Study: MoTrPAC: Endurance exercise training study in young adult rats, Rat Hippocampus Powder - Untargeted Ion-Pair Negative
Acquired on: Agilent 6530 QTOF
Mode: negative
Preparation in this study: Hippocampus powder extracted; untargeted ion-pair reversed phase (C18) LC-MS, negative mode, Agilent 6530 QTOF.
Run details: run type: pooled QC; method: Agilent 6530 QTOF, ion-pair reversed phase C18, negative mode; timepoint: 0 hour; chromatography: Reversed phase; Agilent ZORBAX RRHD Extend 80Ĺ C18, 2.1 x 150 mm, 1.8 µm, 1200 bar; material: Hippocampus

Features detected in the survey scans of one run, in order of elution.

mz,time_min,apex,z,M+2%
435.965,5.11,1.4e3,-,-
102.976,5.14,3.8e3,-,-
217.003,5.16,2.7e3,-,-
132.924,5.16,1.5e3,-,-
529.925,5.16,1.5e3,-,-
531.920,5.16,1.2e3,1,-
605.914,5.22,1.2e3,-,-
544.979,5.24,3.1e3,1,21
891.114,5.24,2.8e3,1,-
558.991,5.24,1.4e3,-,-
560.993,5.24,1.3e3,-,-
347.946,5.24,1.3e3,-,-
929.060,5.24,1.2e3,-,-
1051.947,5.27,5.2e3,1,-
966.004,5.27,2.3e3,-,-
1122.959,5.27,1.8e3,1,-
955.971,5.27,1.6e3,-,-
142.991,5.27,1.4e3,-,-
913.095,5.27,1.4e3,-,-
392.963,5.29,1.3e3,-,-
543.021,5.31,2.3e3,-,-
467.035,5.31,2.0e3,-,-
557.985,5.31,1.5e3,-,-
447.922,5.32,1.6e3,-,-
521.907,5.32,1.2e3,-,-
429.950,5.34,1.7e3,-,-
472.971,5.34,1.4e3,-,-
779.117,5.37,1.5e3,-,-
333.060,5.39,4.6e3,-,-
241.012,5.46,3.0e3,-,-
648.199,5.47,1.2e3,-,-
135.030,5.49,3.6e3,-,-
433.039,5.49,1.4e3,-,-
517.976,5.52,3.5e3,-,-
469.036,5.54,3.4e3,-,-
595.935,5.54,2.9e3,-,-
569.066,5.54,2.7e3,-,-
449.973,5.54,2.7e3,-,-
599.998,5.54,2.1e3,-,-
518.882,5.54,1.4e3,-,-
